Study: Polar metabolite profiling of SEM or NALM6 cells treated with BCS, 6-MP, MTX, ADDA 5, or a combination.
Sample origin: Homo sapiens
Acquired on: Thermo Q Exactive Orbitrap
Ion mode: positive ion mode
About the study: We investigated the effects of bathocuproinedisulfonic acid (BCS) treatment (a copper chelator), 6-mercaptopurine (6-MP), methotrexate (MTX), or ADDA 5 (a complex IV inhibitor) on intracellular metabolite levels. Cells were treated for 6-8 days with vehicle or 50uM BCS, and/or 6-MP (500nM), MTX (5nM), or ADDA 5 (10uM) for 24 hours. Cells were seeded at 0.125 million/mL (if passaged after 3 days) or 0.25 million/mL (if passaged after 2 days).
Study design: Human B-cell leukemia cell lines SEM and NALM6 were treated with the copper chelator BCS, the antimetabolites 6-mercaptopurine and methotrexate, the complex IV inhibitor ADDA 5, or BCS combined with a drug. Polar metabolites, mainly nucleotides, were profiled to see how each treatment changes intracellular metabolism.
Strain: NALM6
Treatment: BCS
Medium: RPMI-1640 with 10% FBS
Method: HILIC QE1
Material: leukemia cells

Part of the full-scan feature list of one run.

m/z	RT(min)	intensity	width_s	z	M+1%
518.088	14.27	3.0e4	25	-	-
124.090	14.30	1.7e5	30	-	-
178.108	14.30	4.8e4	44	-	-
124.094	14.30	4.2e4	33	-	-
178.061	14.30	3.5e4	67	-	-
191.045	14.30	3.2e4	25	-	-
508.002	14.33	5.9e4	105	-	-
242.065	14.33	4.1e4	57	-	-
136.075	14.33	3.9e4	79	-	-
722.508	14.33	3.8e4	26	-	-
260.185	14.33	3.5e4	15	-	-
223.071	14.33	3.2e4	30	-	-
710.077	14.36	7.3e4	16	-	-
221.055	14.36	4.3e4	121	-	-
180.029	14.36	4.0e4	108	-	-
190.034	14.36	3.7e4	70	-	-
566.015	14.36	3.6e4	23	-	-
714.808	14.41	3.7e4	18	-	-
507.260	14.41	3.4e4	20	-	-
456.231	14.44	3.9e4	26	-	-
548.228	14.44	3.1e4	25	-	-
179.045	14.52	5.1e4	164	-	-
322.992	14.52	4.4e4	134	-	-
206.055	14.52	4.1e4	70	-	-
119.085	14.55	2.2e5	20	-	-
157.060	14.55	4.3e4	157	-	-
145.170	14.55	4.0e4	95	-	-
164.034	14.55	3.8e4	159	-	-
97.039	14.55	3.2e4	7	-	-
75.055	14.58	7.5e5	11	-	-
89.107	14.58	1.2e5	10	-	-
95.060	14.58	6.1e4	13	-	-
132.065	14.58	5.0e4	85	-	-
302.246	14.58	4.8e4	23	-	-
155.106	14.58	3.5e4	11	-	-
343.147	14.58	3.4e4	15	-	-
197.001	14.58	3.3e4	48	-	-
72.081	14.60	1.8e5	10	-	-
100.039	14.60	3.8e4	41	-	-
114.110	14.60	3.7e4	8	-	-
154.122	14.63	3.5e4	16	-	-
168.029	14.66	4.6e4	88	-	-
219.174	14.66	4.5e4	56	-	-
143.045	14.66	3.9e4	62	-	-
174.997	14.66	3.3e4	51	-	-
100.063	14.68	2.4e5	13	-	-
152.034	14.68	1.3e5	80	-	-
126.066	14.68	5.0e4	87	-	-
164.082	14.68	4.3e4	67	-	-
166.013	14.68	4.0e4	72	-	-
208.045	14.68	3.9e4	57	-	-
322.031	14.68	3.3e4	7	-	-
99.079	14.71	5.6e5	11	-	-
85.039	14.71	1.5e5	13	-	-
114.066	14.71	1.5e5	13	-	-
194.045	14.74	4.6e4	79	-	-
268.103	14.74	4.1e4	39	-	-
121.076	14.74	3.7e4	85	-	-
140.070	14.77	4.3e4	92	-	-
152.082	14.77	3.8e4	75	-	-
182.045	14.77	3.7e4	28	-	-
227.066	14.77	3.5e4	72	-	-
163.075	14.77	3.2e4	13	-	-
119.085	14.85	2.2e5	15	-	-
436.009	14.85	5.6e4	21	-	-
227.102	14.85	4.2e4	38	-	-
110.071	14.85	3.6e4	97	-	-
110.060	14.85	3.3e4	30	-	-
75.055	14.88	8.2e5	23	-	-
409.072	14.88	4.7e5	16	1	15
72.081	14.88	1.9e5	23	-	-
176.139	14.88	1.7e5	69	-	-
414.026	14.88	1.6e5	16	-	-
89.107	14.88	1.3e5	7	-	-
104.070	14.88	1.1e5	23	-	-
202.118	14.88	7.6e4	39	-	-
286.248	14.88	7.1e4	23	-	-
117.113	14.88	6.8e4	13	-	-
412.389	14.88	6.3e4	42	-	-
178.159	14.88	5.8e4	143	-	-
173.092	14.88	4.7e4	74	-	-
181.090	14.88	4.0e4	44	-	-
189.196	14.88	3.9e4	59	-	-
72.044	14.88	3.8e4	146	-	-
128.107	14.88	3.5e4	26	-	-
118.090	14.88	3.5e4	8	-	-
237.169	14.88	3.3e4	61	-	-
178.071	14.88	3.2e4	16	-	-
327.139	14.90	1.6e5	31	-	-
159.076	14.90	1.0e5	41	-	-
428.384	14.90	9.8e4	72	-	-
449.337	14.90	8.8e4	80	-	-
734.981	14.90	7.7e4	16	-	-
143.081	14.90	7.1e4	75	-	-
206.113	14.90	6.1e4	38	-	-
135.055	14.90	5.2e4	169	-	-
180.109	14.90	4.6e4	21	-	-
231.097	14.90	4.1e4	24	-	-
215.223	14.90	4.1e4	11	-	-
153.090	14.90	4.0e4	74	-	-
140.045	14.90	3.7e4	46	-	-
234.917	14.90	3.7e4	57	-	-
122.060	14.90	3.6e4	43	-	-
137.034	14.90	3.6e4	57	-	-
162.066	14.90	3.5e4	39	-	-
117.138	14.90	3.5e4	8	-	-
98.096	14.99	4.5e4	21	-	-
424.965	15.01	6.0e4	18	-	-
503.230	15.04	6.3e4	41	-	-
367.093	15.04	5.5e4	49	-	-
358.367	15.04	4.7e4	138	-	-
226.159	15.04	4.1e4	110	-	-
144.102	15.04	3.8e4	38	-	-
507.259	15.04	3.2e4	25	-	-
456.231	15.07	5.4e4	95	-	-
472.912	15.07	5.4e4	26	-	-
230.065	15.07	4.5e4	23	-	-
123.091	15.07	4.1e4	151	-	-
118.050	15.07	3.9e4	77	-	-
186.039	15.07	3.6e4	80	-	-
214.143	15.07	3.3e4	23	-	-
710.077	15.12	4.0e4	25	-	-
430.000	15.18	4.1e5	18	1	15
434.956	15.18	1.3e5	18	-	-
450.930	15.18	1.0e5	16	-	-
868.903	15.18	5.0e4	15	-	-
182.009	15.18	3.8e4	100	-	-
456.938	15.20	3.7e5	21	1	16
114.066	15.23	9.2e4	7	-	-
709.790	15.23	4.3e4	23	-	-
141.051	15.23	3.6e4	18	-	-
452.246	15.26	4.7e4	100	-	-
444.379	15.28	1.7e5	38	-	-
270.148	15.28	1.2e5	74	-	-
152.056	15.28	1.1e5	24	-	-
519.259	15.28	8.8e4	64	-	-
116.045	15.28	7.6e4	28	-	-
368.164	15.28	6.8e4	31	-	-
478.919	15.28	5.8e4	26	-	-
525.280	15.28	5.1e4	41	-	-
343.147	15.28	4.8e4	77	-	-
145.133	15.28	4.6e4	166	-	-
278.120	15.28	4.4e4	57	-	-
163.079	15.28	4.0e4	65	-	-
118.082	15.28	3.8e4	56	-	-
113.034	15.28	3.5e4	118	-	-
399.250	15.28	3.3e4	21	-	-
244.932	15.28	3.2e4	21	-	-
242.065	15.28	3.2e4	13	-	-
248.076	15.28	3.1e4	15	-	-
485.219	15.31	4.1e4	33	-	-
118.090	15.31	3.9e4	8	-	-
136.075	15.31	3.5e4	72	-	-
374.362	15.31	3.3e4	8	-	-
180.109	15.34	4.4e4	38	-	-
163.075	15.34	3.2e4	34	-	-
419.113	15.37	3.3e4	39	-	-
302.244	15.39	8.6e4	70	-	-
117.113	15.39	5.5e4	26	-	-
152.107	15.39	4.4e4	51	-	-
272.185	15.39	4.1e4	42	-	-
171.040	15.39	3.9e4	20	-	-
158.986	15.39	3.6e4	133	-	-
201.123	15.39	3.2e4	15	-	-
238.167	15.39	3.1e4	20	-	-
125.084	15.42	5.7e4	16	-	-
224.055	15.42	3.2e4	16	-	-
186.039	15.45	3.2e4	21	-	-
749.993	15.47	1.2e5	23	-	-
322.910	15.47	4.6e4	18	-	-
100.039	15.53	3.4e4	28	-	-
750.995	15.56	4.1e4	23	-	-
245.194	15.61	3.1e4	7	-	-
153.091	15.64	3.9e4	52	-	-
227.066	15.67	3.3e4	16	-	-
98.071	15.72	3.8e5	8	-	-
99.079	15.72	1.9e5	8	-	-
525.280	15.72	3.0e4	13	-	-
189.087	15.75	9.2e4	43	-	-
208.045	15.75	3.8e4	23	-	-
230.066	15.75	3.6e4	39	-	-
207.097	15.80	1.7e5	46	-	-
118.090	15.80	4.8e4	21	-	-
140.045	15.80	4.2e4	33	-	-
172.169	15.80	3.9e4	15	-	-
163.075	15.80	3.6e4	16	-	-
301.089	15.80	3.5e4	44	-	-
298.994	15.80	3.5e4	57	-	-
273.032	15.80	3.4e4	15	-	-
218.066	15.80	3.3e4	18	-	-
168.102	15.80	3.1e4	18	-	-
798.997	15.83	7.3e5	23	1	33
803.953	15.83	1.2e5	25	1	43
825.934	15.83	4.7e4	25	-	-
167.034	15.83	3.8e4	134	-	-
152.082	15.83	3.1e4	38	-	-
304.899	15.88	4.2e4	8	-	-
151.021	15.88	3.4e4	13	-	-
245.194	15.88	3.3e4	11	-	-
709.790	15.91	4.6e4	36	-	-
